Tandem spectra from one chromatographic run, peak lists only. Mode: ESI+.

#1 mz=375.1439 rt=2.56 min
mz,intensity
69.034,55
95.013,62
95.049,42
97.065,35
99.044,53
127.039,79
145.065,41
151.039,28
157.065,80
159.080,48
161.059,25
173.060,64
175.075,21
183.080,21
185.060,37
185.096,30
189.091,100
191.070,28
195.117,22
201.054,61
201.091,27
207.117,27
209.096,26
213.055,31
213.091,29
219.064,42
223.112,50
229.086,26
237.091,22
241.049,26
241.122,43
251.107,68
269.117,48
279.101,45
297.111,24
375.144,48

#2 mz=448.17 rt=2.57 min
mz,intensity
73.968,1
114.091,9
132.155,1
153.018,2
164.965,1
353.138,1
371.147,13
372.150,5
385.163,2
403.172,42
404.176,20
415.137,7
416.140,6
448.166,100

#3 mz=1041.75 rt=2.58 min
mz,intensity
1040.745,85
1041.748,100

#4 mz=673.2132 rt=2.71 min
mz,intensity
69.034,4
114.091,3
127.039,7
133.065,33
147.081,3
153.018,100
154.022,4
189.127,12
191.143,2

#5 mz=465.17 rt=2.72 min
mz,intensity
67.936,1
95.086,2
96.081,2
114.092,25
123.044,2
153.018,10
185.042,12
227.178,2
303.053,2
303.120,3
357.131,28
371.151,3
403.174,7
419.167,9
421.184,2
447.163,58
448.164,8
465.173,100

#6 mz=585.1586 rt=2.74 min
mz,intensity
114.092,6
153.018,12
371.148,17
383.110,43
384.114,2
415.136,100
416.140,7
433.148,13
585.158,71

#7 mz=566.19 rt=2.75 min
mz,intensity
114.092,2
143.034,2
147.081,4
153.018,100
154.022,44
155.023,26
156.026,3

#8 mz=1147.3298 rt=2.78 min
mz,intensity
153.018,4
371.147,6
383.111,14
415.137,43
416.141,3
433.147,3
585.159,100
586.163,12

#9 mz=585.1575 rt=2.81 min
mz,intensity
114.092,5
153.018,5
178.155,4
244.797,4
355.820,4
371.147,20
383.109,45
384.113,6
415.136,100
415.186,7
433.146,7
548.100,4
585.159,71

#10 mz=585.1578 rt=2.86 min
mz,intensity
114.091,13
153.018,9
162.081,7
228.160,8
371.146,12
383.110,41
415.135,100
416.139,10
460.415,7
499.273,8
585.155,75

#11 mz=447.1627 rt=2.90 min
mz,intensity
69.070,5
114.091,83
153.018,8
228.158,9
447.162,100

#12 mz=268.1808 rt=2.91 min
mz,intensity
74.097,100
75.100,3
175.123,13
195.091,51
196.095,4
268.180,13

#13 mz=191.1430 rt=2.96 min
mz,intensity
61.011,6
67.055,6
69.034,14
69.070,7
71.050,9
81.070,9
83.049,5
83.086,5
93.070,10
95.049,9
95.086,11
105.070,11
105.963,7
107.049,6
107.086,37
109.065,15
109.101,60
119.085,7
121.065,7
121.101,33
123.080,10
131.085,33
133.101,62
134.104,6
135.080,49
135.116,8
137.096,5
145.101,13
147.116,12
149.096,12
149.132,22
158.109,9
163.147,8
173.132,58
174.135,5
191.143,100

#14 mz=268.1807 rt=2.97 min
mz,intensity
74.097,100
95.086,2
175.123,13
195.092,44
220.883,2
268.181,15

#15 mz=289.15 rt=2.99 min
mz,intensity
63.922,4
92.050,2
94.065,11
195.091,100
196.095,22
289.152,19

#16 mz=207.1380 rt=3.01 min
mz,intensity
55.055,8
69.034,23
93.070,2
105.070,4
107.049,2
107.086,3
109.065,5
119.085,4
121.065,43
121.101,4
122.068,2
123.080,11
133.065,25
135.080,6
135.117,3
137.096,4
145.101,2
149.096,3
151.075,5
163.111,100
164.115,7
179.070,2
184.969,3
189.127,5
207.138,11

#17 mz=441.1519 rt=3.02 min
mz,intensity
114.091,10
153.018,4
217.047,5
232.048,5
232.070,100
232.094,4
233.073,5
322.394,2
341.806,2

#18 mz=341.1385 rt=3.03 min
mz,intensity
71.050,6
114.091,49
133.028,5
137.060,100
151.076,5
153.018,14
157.063,5
175.075,21
175.168,5
177.053,7
187.075,37
189.091,23
201.163,5
211.074,15
217.084,10
231.080,10
239.070,36
248.082,7
255.064,7
256.072,10
259.075,9
261.089,6
263.107,46
265.087,4
270.088,31
271.096,48
276.077,8
279.100,6
283.095,22
291.101,79
292.106,10
293.082,6
296.102,5
297.111,5
308.104,18
323.127,10

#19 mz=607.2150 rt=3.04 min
mz,intensity
55.950,3
64.882,12
79.965,3
113.873,3
114.091,3
127.140,3
192.168,4
201.052,5
255.930,3
363.117,6
364.126,5
367.116,3
379.115,16
381.129,6
382.137,21
383.145,5
394.138,34
397.125,39
411.141,6
412.148,100
413.153,14

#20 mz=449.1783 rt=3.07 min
mz,intensity
114.091,28
123.129,4
123.937,4
136.819,5
153.018,19
449.177,100

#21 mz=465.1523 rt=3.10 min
mz,intensity
63.891,100
114.091,9
257.090,6
302.074,12
307.779,5

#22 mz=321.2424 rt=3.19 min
mz,intensity
81.070,36
93.070,18
95.086,44
105.070,31
107.086,22
109.101,27
117.070,17
119.086,22
121.101,18
123.117,15
125.096,29
131.085,54
133.101,39
135.117,13
143.085,17
145.101,31
147.116,15
157.101,15
159.117,22
161.132,31
169.101,26
171.117,18
173.132,21
175.148,23
183.117,16
187.148,19
201.163,34
211.148,18
225.163,36
227.180,27
239.179,28
243.174,16
257.227,16
267.211,61
285.221,100
321.244,19

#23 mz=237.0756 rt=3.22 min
mz,intensity
55.935,23
57.070,2
66.020,4
81.070,2
90.948,1
95.086,2
105.917,1
118.064,1
148.051,2
166.061,1
169.933,11
176.046,14
177.054,1
177.127,2
178.062,6
179.219,1
181.086,5
183.912,26
185.928,2
191.033,10
193.049,16
201.923,16
203.939,11
204.042,12
207.028,12
209.080,1
213.922,46
214.922,2
219.933,2
222.052,30
231.933,3
235.075,5
237.075,100

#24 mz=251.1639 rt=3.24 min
mz,intensity
71.049,4
81.070,9
85.065,16
93.070,4
95.086,6
105.070,4
107.086,9
109.101,5
119.086,9
131.085,9
133.101,9
135.080,5
145.101,7
147.117,8
151.075,27
159.116,7
175.111,21
177.090,15
187.148,50
188.151,4
189.163,4
197.132,5
205.159,6
215.143,44
233.153,100
234.156,7
251.163,83

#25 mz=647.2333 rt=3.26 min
mz,intensity
81.070,11
95.086,4
105.070,3
107.086,2
121.101,2
123.117,11
147.116,7
165.127,3
303.049,100
304.053,5

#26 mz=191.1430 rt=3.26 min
mz,intensity
61.011,10
67.055,18
69.070,6
71.050,40
79.055,5
81.070,15
85.065,19
91.055,11
93.070,19
95.050,5
95.086,18
97.065,10
105.070,30
105.963,16
107.049,4
107.086,86
109.065,6
109.101,82
111.080,4
117.070,4
119.086,14
121.065,14
121.101,79
123.081,15
131.085,47
133.101,37
135.080,32
135.117,7
145.101,23
147.117,35
149.096,11
149.132,19
150.951,6
158.109,9
173.132,70
191.143,100

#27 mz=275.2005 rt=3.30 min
mz,intensity
55.055,24
67.055,28
69.070,26
79.055,24
81.070,49
83.086,19
91.054,40
93.070,30
95.086,36
97.101,8
105.070,78
107.049,8
107.086,40
109.065,8
109.101,19
117.070,6
119.085,79
121.101,17
131.086,27
133.101,90
134.104,8
135.080,8
135.117,18
145.101,28
147.116,69
148.119,6
149.096,15
159.116,25
161.097,6
161.132,15
189.128,8
208.882,8
226.893,8
239.179,9
257.189,14
275.200,100

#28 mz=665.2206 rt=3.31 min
mz,intensity
83.031,4
231.063,5
345.780,4
425.119,35
426.122,5
440.144,100
441.147,16
516.530,4
652.326,6

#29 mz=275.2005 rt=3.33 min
mz,intensity
55.055,18
67.055,27
69.070,22
79.055,22
81.070,40
83.086,16
91.055,39
93.070,36
95.086,28
97.065,10
97.101,8
105.070,69
107.086,37
109.065,9
109.101,18
117.070,10
119.086,66
120.089,10
121.101,23
131.085,23
133.101,100
134.104,13
135.080,8
135.117,11
137.096,9
145.101,29
147.117,54
148.120,9
149.096,14
151.111,11
159.116,19
161.133,14
163.111,14
173.132,12
257.190,9
275.200,61

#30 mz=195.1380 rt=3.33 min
mz,intensity
55.055,12
55.935,14
61.011,12
67.055,48
69.070,17
71.050,12
72.938,9
79.055,29
81.034,18
81.070,100
83.049,9
83.086,13
90.948,14
91.055,36
93.070,66
95.086,42
97.065,13
105.070,10
105.917,10
107.086,27
117.070,14
118.925,26
121.065,8
121.101,17
131.085,19
133.101,47
135.044,11
135.081,11
135.117,62
136.935,10
149.132,27
151.959,11
159.117,27
177.127,21
185.006,9
195.138,29

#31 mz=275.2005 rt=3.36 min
mz,intensity
55.055,15
67.055,20
69.070,10
79.055,24
81.070,36
83.086,13
91.054,37
93.070,31
95.086,25
97.065,10
105.070,63
107.086,34
109.065,10
109.101,15
117.070,10
119.086,64
121.065,8
121.101,20
123.080,6
131.085,20
133.101,100
135.080,8
135.117,14
137.096,10
145.101,29
147.117,46
149.096,9
151.112,9
159.117,20
161.132,12
163.111,14
173.132,9
197.133,8
239.179,10
257.188,11
275.200,70

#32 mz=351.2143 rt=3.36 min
mz,intensity
55.055,7
81.070,11
85.014,5
95.085,5
107.086,5
131.085,6
133.100,6
153.018,5
180.138,5
181.898,5
191.103,8
196.097,5
230.989,5
351.213,100

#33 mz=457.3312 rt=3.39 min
mz,intensity
57.070,7
67.055,4
69.070,6
81.070,74
83.081,3
83.085,12
95.086,100
97.101,4
105.864,4
107.086,6
109.101,50
114.091,5
121.101,6
123.117,53
135.117,6
137.132,99
147.117,5
149.132,4
171.115,3
205.161,3
215.144,4
232.071,5
243.135,5
315.157,4
371.799,4
408.958,4

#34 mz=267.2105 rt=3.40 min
mz,intensity
55.055,4
69.070,4
74.097,5
81.070,5
83.086,3
93.070,3
95.086,9
105.070,5
107.086,9
109.101,9
119.085,4
121.101,4
123.117,28
131.085,100
133.101,5
135.117,3
143.085,3
145.101,15
147.116,3
155.085,3
157.101,8
159.117,4
161.133,4
169.101,11
171.117,12
183.116,14
185.133,6
197.132,17
211.148,13
220.884,4
224.154,3
225.164,6
239.179,4
244.937,3
245.046,4
267.210,44

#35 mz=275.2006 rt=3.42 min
mz,intensity
55.055,12
64.970,31
64.973,10
67.055,30
69.070,31
71.049,7
79.054,19
81.070,43
91.054,41
93.070,35
95.086,46
97.893,6
105.070,73
107.049,9
107.086,36
109.101,13
117.070,12
119.085,77
121.101,24
131.085,13
133.101,100
135.081,8
137.096,12
145.101,29
147.117,72
149.096,9
149.132,8
159.117,25
161.132,9
163.112,7
173.132,11
197.133,7
208.882,11
226.893,9
257.189,8
275.200,96

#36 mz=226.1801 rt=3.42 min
mz,intensity
55.055,22
57.071,20
67.055,30
69.070,36
71.050,5
71.086,14
79.055,11
81.070,79
83.086,77
86.097,4
93.070,26
95.086,65
96.081,5
97.065,27
97.101,59
100.076,21
100.112,4
107.086,40
109.102,12
110.097,13
111.080,20
114.091,13
121.101,41
124.112,19
125.096,11
131.085,11
135.117,8
138.128,12
163.148,65
173.132,17
180.174,100
181.159,13
181.178,5
192.911,5
198.185,13
226.180,34

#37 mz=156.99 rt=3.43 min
mz,intensity
53.940,8
72.937,5
74.938,31
78.997,12
92.948,12
97.008,23
106.992,55
110.071,5
113.964,6
114.966,4
115.964,100
125.002,75
126.955,12
133.950,7
133.974,19
142.078,3
144.966,4
151.960,2

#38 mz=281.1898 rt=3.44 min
mz,intensity
55.055,10
67.055,4
69.070,10
81.070,17
95.086,46
97.102,17
107.086,10
109.102,23
110.105,4
121.101,7
135.116,5
145.963,5
159.080,18
161.096,23
171.080,44
173.096,37
175.112,8
185.096,45
195.180,5
197.096,100
198.101,6
199.111,38
211.111,45
225.128,35
234.951,10
238.135,6
239.143,11
252.152,7
266.168,6
281.189,99

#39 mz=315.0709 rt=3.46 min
mz,intensity
67.055,5
69.034,5
69.070,2
81.034,3
81.070,11
85.029,7
95.086,12
97.065,2
105.070,5
107.086,7
109.028,4
109.101,7
121.065,7
121.101,8
127.039,7
131.086,5
133.101,2
145.101,7
153.018,100
154.021,2
157.101,6
159.080,5
159.116,4
171.028,2
171.116,3
173.095,2
173.132,2
213.090,2
241.121,5
255.173,2

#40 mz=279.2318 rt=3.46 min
mz,intensity
55.055,15
57.034,3
57.070,8
67.055,67
69.070,30
71.050,9
79.055,13
81.070,100
83.086,16
85.065,7
91.054,8
93.070,31
95.086,98
97.065,10
97.102,13
105.070,8
107.086,33
109.101,59
119.086,9
121.101,31
123.117,25
131.085,10
133.101,12
135.117,25
137.132,9
145.101,8
147.117,11
149.023,31
149.132,11
159.117,4
161.132,8
163.147,4
173.132,7
243.210,9
261.221,13
279.232,14

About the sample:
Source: Euphorbiaceae
MS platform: Q-Exactive Plus
Preparation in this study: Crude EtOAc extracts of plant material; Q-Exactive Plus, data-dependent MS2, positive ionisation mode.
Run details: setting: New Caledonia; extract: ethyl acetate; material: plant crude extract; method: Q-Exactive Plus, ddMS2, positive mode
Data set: New Caledonian Euphorbiaceae part1
